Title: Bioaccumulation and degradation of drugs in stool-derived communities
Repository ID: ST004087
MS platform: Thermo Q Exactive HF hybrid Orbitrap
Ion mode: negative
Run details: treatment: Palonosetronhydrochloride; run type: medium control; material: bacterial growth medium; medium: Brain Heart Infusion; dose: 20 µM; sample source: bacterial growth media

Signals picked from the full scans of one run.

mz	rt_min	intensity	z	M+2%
382.174	2.97	3.2e5	-	-
245.089	2.97	3.0e5	-	-
516.280	2.97	3.0e5	-	-
340.163	2.97	2.8e5	-	-
388.220	2.97	2.8e5	-	-
326.147	2.97	2.8e5	-	-
305.018	2.97	2.6e5	-	-
444.174	2.97	2.5e5	-	-
276.084	2.97	2.4e5	-	-
349.137	2.97	2.3e5	-	-
420.236	2.97	2.2e5	-	-
296.137	2.97	2.2e5	-	-
357.104	2.97	2.1e5	-	-
370.210	2.97	2.0e5	-	-
391.148	2.97	1.8e5	-	-
425.179	2.97	1.8e5	-	-
473.273	2.97	1.8e5	-	-
428.227	2.97	1.7e5	-	-
367.174	2.97	1.7e5	-	-
479.200	2.97	1.7e5	-	-
313.188	2.97	1.6e5	-	-
460.224	2.98	6.4e5	1	-
337.126	2.98	5.2e5	1	-
497.102	2.98	4.0e5	-	-
318.094	2.98	2.7e5	-	-
485.201	2.98	2.4e5	-	-
395.131	2.98	2.3e5	-	-
390.116	2.98	2.2e5	-	-
403.147	2.98	1.4e5	-	-
531.206	2.98	1.4e5	-	-
204.051	2.98	1.3e5	-	-
377.132	2.98	1.3e5	-	-
283.105	2.98	1.5e6	1	-
348.105	2.98	7.0e5	1	-
190.969	2.98	5.9e5	-	-
365.121	2.98	3.6e5	-	-
316.115	2.98	3.1e5	-	-
317.183	2.98	2.4e5	-	-
814.795	2.98	1.8e5	-	-
314.055	2.98	1.6e5	-	-
279.066	2.98	1.4e5	-	-
314.113	2.98	1.4e5	-	-
306.094	2.98	1.4e5	-	-
418.158	2.98	1.3e5	-	-
282.121	2.99	1.2e6	1	-
294.083	2.99	1.1e6	1	-
491.164	2.99	9.9e5	-	-
245.126	2.99	8.8e5	-	-
519.159	2.99	4.0e5	-	-
462.185	2.99	3.1e5	1	-
532.238	2.99	3.0e5	-	-
242.078	2.99	2.8e5	-	-
312.132	2.99	1.5e5	-	-
171.006	2.99	1.4e5	-	-
274.152	3.00	7.3e5	-	-
229.047	3.00	4.4e5	-	-
224.068	3.00	3.5e5	-	-
681.179	3.00	2.3e5	-	-
490.180	3.00	2.2e5	-	-
540.172	3.00	1.9e5	-	-
520.750	3.00	1.4e5	2	-
201.051	3.00	5.6e5	-	-
317.147	3.00	5.0e5	1	-
345.178	3.00	4.6e5	-	-
374.132	3.00	3.9e5	1	-
404.143	3.00	3.4e5	1	-
217.119	3.00	3.1e5	-	-
704.240	3.00	2.0e5	-	-
610.060	3.00	1.9e5	-	-
414.284	3.00	1.7e5	-	-
224.023	3.00	1.5e5	-	-
453.076	3.00	1.4e5	-	-
538.706	3.00	1.3e5	-	-
116.071	3.01	9.7e5	-	-
302.147	3.01	8.0e5	1	9
230.126	3.01	7.0e5	-	-
268.105	3.01	5.2e5	-	-
304.526	3.01	2.9e5	-	-
361.045	3.01	2.8e5	-	-
652.343	3.01	2.4e5	1	-
660.810	3.01	2.4e5	1	-
336.042	3.01	1.7e5	-	-
487.211	3.01	1.6e5	2	-
269.089	3.02	7.3e5	1	-
335.158	3.02	6.6e5	1	-
324.529	3.02	4.2e5	2	-
246.073	3.02	3.6e5	-	-
161.093	3.02	2.9e5	-	-
521.739	3.02	2.7e5	2	-
303.168	3.02	2.6e5	-	-
359.169	3.02	2.1e5	-	-
513.124	3.02	1.8e5	-	-
386.278	3.02	1.8e5	-	-
228.063	3.02	1.5e5	-	-
473.092	3.02	1.3e5	-	-
549.217	3.03	1.5e6	1	6
190.972	3.03	7.5e5	-	-
301.163	3.03	7.1e5	-	-
260.137	3.03	5.8e5	-	-
273.157	3.03	5.5e5	1	-
203.103	3.03	3.9e5	-	-
191.009	3.03	3.3e5	-	-
569.684	3.03	1.9e5	2	-
620.218	3.03	1.6e5	-	-
616.296	3.03	1.5e5	-	-
477.148	3.03	1.4e5	-	-
650.067	3.03	1.3e5	-	-
395.242	3.03	5.2e5	1	-
288.132	3.03	5.0e5	-	-
589.280	3.03	3.4e5	2	-
184.001	3.03	3.2e5	-	-
191.011	3.03	3.2e5	-	-
405.127	3.03	1.6e5	-	-
533.106	3.03	1.4e5	-	-
333.178	3.03	1.3e5	-	-
370.137	3.03	1.3e5	-	-
259.141	3.04	8.4e5	1	-
402.200	3.04	8.3e5	1	-
333.060	3.04	7.3e5	1	-
361.173	3.04	4.1e5	1	-
287.148	3.04	2.2e5	-	-
319.037	3.04	1.5e5	-	-
854.777	3.04	1.5e5	2	-
354.061	3.04	1.5e5	-	-
352.107	3.04	1.4e5	2	-
401.016	3.04	1.3e5	-	-
621.202	3.05	6.8e5	1	-
515.320	3.05	4.5e5	1	-
389.168	3.05	2.9e5	1	-
360.189	3.05	2.2e5	-	-
705.224	3.05	1.4e5	1	-
307.151	3.05	1.5e6	1	-
549.181	3.05	5.7e5	1	-
388.184	3.05	2.9e5	-	-
564.180	3.05	2.1e5	-	-
375.152	3.05	2.1e5	-	-
492.159	3.05	2.1e5	1	-
606.075	3.05	2.1e5	-	-
458.078	3.05	1.8e5	-	-
347.158	3.06	5.5e5	1	-
578.690	3.06	4.7e5	2	-
324.037	3.06	3.0e5	-	-
338.067	3.06	1.9e5	-	-
113.936	3.07	8.7e5	-	-
344.041	3.07	3.0e5	2	-
85.028	3.07	1.4e5	-	-
210.904	3.07	1.2e6	-	-
191.066	3.07	6.7e5	1	-
115.920	3.07	4.9e5	-	-
304.965	3.07	2.4e5	-	-
195.859	3.07	2.1e5	-	-
79.956	3.07	2.1e5	-	-
111.008	3.08	1.4e6	-	-
158.978	3.08	1.1e6	1	17
196.923	3.08	1.1e6	-	-
288.987	3.08	5.3e5	-	-
97.959	3.08	4.6e5	-	-
173.926	3.08	4.1e5	-	-
196.885	3.08	2.9e5	-	-
196.931	3.08	2.3e5	-	-
195.927	3.08	2.2e5	-	-
164.934	3.08	1.7e5	-	-
174.937	3.08	1.4e5	-	-
116.071	3.09	1.1e6	-	-
282.157	3.09	6.1e5	1	-
421.076	3.09	5.1e5	-	-
356.990	3.09	3.6e5	-	-
216.909	3.09	2.5e5	-	-
259.023	3.09	7.0e5	-	-
350.103	3.09	5.4e5	1	-
273.193	3.09	4.3e5	1	-
301.200	3.09	3.2e5	-	-
618.673	3.10	3.3e5	2	-
458.030	3.10	1.4e5	-	-
457.539	3.12	2.7e5	-	-
530.295	3.12	1.9e5	1	-
477.542	3.12	2.6e5	2	-
190.969	3.13	5.5e5	-	-
457.047	3.13	1.6e5	-	-
477.050	3.14	3.1e5	1	-
497.053	3.15	2.5e5	1	-
118.050	3.16	6.1e5	-	-
121.029	3.16	3.1e5	-	-
191.035	3.16	1.3e5	-	-
466.544	3.16	1.3e5	-	-
111.008	3.16	1.4e6	-	-
96.959	3.17	6.5e5	-	-
61.987	3.19	3.2e5	-	-
116.071	3.19	1.1e6	-	-
68.995	3.19	6.6e5	-	-
191.069	3.20	7.5e5	-	-
104.034	3.20	2.8e5	-	-
187.941	3.22	2.7e5	-	-
116.928	3.22	7.8e5	-	-
118.050	3.23	5.3e5	-	-
191.066	3.24	4.6e5	-	-
190.969	3.24	4.2e5	-	-
87.008	3.24	2.6e5	-	-
190.975	3.24	1.4e5	-	-
118.050	3.25	5.1e5	-	-
